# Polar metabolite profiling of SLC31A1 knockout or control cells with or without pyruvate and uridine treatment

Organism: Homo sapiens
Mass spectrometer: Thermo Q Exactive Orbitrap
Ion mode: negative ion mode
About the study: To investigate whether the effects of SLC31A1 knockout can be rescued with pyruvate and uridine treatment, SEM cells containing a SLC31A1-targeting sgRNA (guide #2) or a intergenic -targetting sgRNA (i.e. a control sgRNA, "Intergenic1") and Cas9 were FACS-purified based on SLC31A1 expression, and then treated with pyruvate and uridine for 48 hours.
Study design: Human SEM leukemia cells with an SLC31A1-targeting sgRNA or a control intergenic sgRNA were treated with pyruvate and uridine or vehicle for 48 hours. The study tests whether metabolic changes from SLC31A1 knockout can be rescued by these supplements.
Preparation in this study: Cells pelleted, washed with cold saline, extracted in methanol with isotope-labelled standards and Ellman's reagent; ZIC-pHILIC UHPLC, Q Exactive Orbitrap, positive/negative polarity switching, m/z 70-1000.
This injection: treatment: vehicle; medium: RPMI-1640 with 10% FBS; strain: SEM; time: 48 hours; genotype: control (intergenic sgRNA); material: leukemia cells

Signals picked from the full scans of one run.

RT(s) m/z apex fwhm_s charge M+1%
364 83.014 4.5e5 6 - -
364 286.920 2.4e5 4 - -
364 278.996 2.3e5 7 - -
366 395.176 1.5e6 14 1 17
366 123.986 4.2e5 21 - -
366 165.040 3.1e5 7 - -
366 335.016 3.0e5 11 - -
367 394.897 1.2e6 7 - -
367 87.996 6.7e5 6 - -
367 822.914 5.1e5 10 - -
367 154.048 3.3e5 16 - -
367 261.062 2.0e5 6 - -
369 154.985 1.5e6 13 - -
369 203.083 4.1e5 7 - -
369 127.004 4.1e5 13 - -
370 307.015 3.3e5 6 - -
370 105.019 4.9e5 25 - -
370 202.987 3.6e5 6 - -
370 283.264 3.2e5 33 - -
370 277.009 2.8e5 7 - -
372 394.762 1.1e6 9 - -
372 379.979 4.5e5 16 - -
372 154.058 3.7e5 6 - -
372 174.013 3.5e5 13 - -
372 153.946 3.1e5 15 - -
373 395.188 5.3e5 19 - -
373 258.000 7.9e5 13 - -
373 106.996 7.6e5 6 - -
373 123.009 3.2e5 9 - -
373 306.843 2.4e5 10 - -
373 270.042 2.3e5 7 - -
374 394.746 4.7e5 5 - -
374 409.045 3.8e5 10 - -
374 587.995 3.0e5 19 - -
375 135.986 9.5e5 24 - -
375 154.996 5.7e5 7 - -
375 232.993 3.4e5 22 - -
375 76.748 2.4e5 13 - -
376 395.051 6.7e5 22 - -
376 87.996 7.0e5 13 - -
376 458.909 4.0e5 13 - -
376 88.106 4.0e5 15 - -
376 323.062 3.7e5 12 - -
376 286.920 3.3e5 23 - -
376 154.048 2.8e5 28 - -
376 186.957 2.1e5 6 - -
378 394.752 1.0e6 5 1 23
378 257.869 4.9e5 11 - -
378 156.001 4.9e5 40 - -
379 395.164 6.9e5 5 - -
379 258.100 1.8e5 3 - -
379 272.002 5.9e5 9 - -
379 258.089 5.2e5 7 - -
379 137.036 3.1e5 10 - -
379 225.997 2.7e5 6 - -
379 94.981 2.6e5 10 - -
379 83.014 2.4e5 21 - -
381 395.174 1.4e6 12 - -
381 207.051 3.2e5 12 - -
382 395.015 5.9e5 6 - -
382 257.875 4.5e5 18 - -
382 127.004 3.4e5 13 - -
383 396.909 3.7e5 6 - -
384 154.963 1.3e6 16 - -
384 154.985 1.1e6 16 - -
384 106.996 7.0e5 9 - -
384 134.007 5.8e5 16 - -
384 214.987 3.9e5 12 - -
384 270.042 2.5e5 25 - -
385 394.898 1.2e6 12 - -
385 87.996 6.8e5 6 - -
385 174.002 2.3e5 6 - -
386 277.995 5.8e5 9 - -
386 153.992 1.4e6 13 - -
386 153.993 1.2e6 16 - -
386 152.985 7.8e5 21 - -
386 88.107 2.9e5 12 - -
388 257.995 1.4e6 10 - -
388 71.014 3.5e5 12 - -
389 395.184 7.9e5 3 - -
391 394.760 1.4e6 16 - -
391 153.946 2.7e5 6 - -
391 98.994 2.0e5 28 - -
392 372.956 3.9e5 4 - -
392 139.989 1.5e6 13 - -
392 153.993 9.1e5 12 - -
392 232.985 2.5e5 3 - -
392 243.990 2.1e5 18 - -
394 257.867 1.7e5 12 - -
394 248.973 2.8e5 6 - -
394 166.015 2.5e5 72 - -
394 307.129 2.0e5 10 - -
394 126.968 1.3e5 6 - -
395 99.009 1.0e6 6 - -
395 395.015 4.1e5 6 - -
395 277.009 3.0e5 21 - -
395 94.996 2.9e5 6 - -
397 395.948 1.4e6 6 - -
397 167.988 2.6e5 6 - -
397 795.940 2.3e5 7 - -
397 187.023 1.5e5 6 - -
397 225.998 1.4e5 13 - -
398 87.997 5.7e5 12 - -
398 204.979 2.9e5 10 - -
398 391.034 2.2e5 5 - -
398 138.988 2.1e5 10 - -
398 164.018 2.0e5 6 - -
398 316.040 1.9e5 26 - -
398 568.984 1.5e5 9 - -
400 394.751 6.8e5 4 - -
400 584.977 3.6e5 33 - -
400 121.030 8.7e5 104 - -
400 257.995 7.3e5 7 - -
400 759.975 7.1e5 28 - -
400 154.995 4.1e5 6 - -
400 156.001 3.2e5 18 - -
400 200.998 2.2e5 9 - -
400 138.022 1.3e5 9 - -
401 395.168 6.7e5 10 - -
401 106.996 4.2e5 6 - -
401 182.010 3.0e5 7 - -
401 123.009 2.5e5 10 - -
401 137.105 1.9e5 27 - -
401 378.970 1.6e5 22 - -
403 812.924 1.3e6 81 1 44
403 154.996 3.4e5 7 - -
403 90.028 2.9e5 6 - -
403 118.030 2.3e5 46 - -
403 156.996 2.0e5 13 - -
403 153.946 1.7e5 27 - -
404 217.020 5.4e5 39 - -
406 161.036 1.9e5 22 - -
406 372.957 1.7e5 11 - -
406 151.994 1.2e5 7 - -
407 568.983 1.3e5 7 - -
407 258.093 1.3e5 6 - -
407 242.177 1.3e5 10 - -
409 395.174 6.0e5 5 - -
409 201.026 5.3e5 22 - -
409 108.004 2.6e5 66 - -
409 167.988 1.3e5 7 - -
409 201.992 9.5e4 7 - -
410 337.041 1.3e5 7 - -
410 760.970 5.8e5 21 - -
410 306.842 7.6e4 6 - -
411 291.053 5.2e5 4 - -
412 247.063 6.7e5 9 - -
412 123.009 3.1e5 22 - -
412 365.036 3.0e5 44 - -
412 247.027 2.9e5 7 - -
412 301.056 1.8e5 6 - -
412 246.067 1.8e5 7 - -
412 217.053 1.7e5 6 - -
412 103.040 1.7e5 19 - -
412 137.025 1.4e5 9 - -
412 288.975 1.1e5 18 - -
412 126.986 1.0e5 12 - -
412 669.048 8.0e4 6 - -
413 367.990 5.1e5 18 - -
413 439.045 1.5e5 9 - -
413 657.038 1.1e5 6 - -
413 203.037 1.1e6 10 - -
413 333.047 9.4e5 20 1 14
413 587.996 5.1e5 9 - -
413 153.067 3.9e5 22 - -
413 202.041 3.1e5 9 - -
413 126.905 2.9e5 25 - -
413 593.959 2.0e5 18 - -
413 280.104 1.1e5 17 - -
413 322.981 1.0e5 54 - -
413 385.089 1.0e5 22 - -
413 776.964 8.0e4 7 - -
414 588.992 2.7e5 9 - -
415 142.015 7.9e5 24 - -
415 165.997 6.7e5 21 - -
415 318.052 3.2e5 13 - -
415 364.968 2.7e5 15 - -
415 109.041 2.3e5 54 - -
415 273.073 2.1e5 12 - -
415 124.004 2.1e5 19 - -
415 336.065 2.0e5 20 - -
415 273.062 1.9e5 11 - -
415 205.036 1.8e5 22 - -
415 381.970 1.3e5 6 - -
415 774.965 1.2e5 6 - -
415 178.044 1.1e5 13 - -
415 256.046 9.8e4 23 - -
415 368.983 7.5e4 9 - -
416 274.025 1.3e5 9 - -
416 116.072 1.3e6 16 - -
416 207.051 6.9e5 24 - -
416 275.021 5.7e5 15 - -
416 165.067 5.3e5 22 - -
416 90.028 3.9e5 24 - -
416 153.992 3.7e5 7 - -
416 116.035 3.2e5 28 - -
416 234.034 2.1e5 39 - -
416 362.042 2.1e5 10 - -
416 220.083 1.4e5 12 - -
416 154.981 1.3e5 7 - -
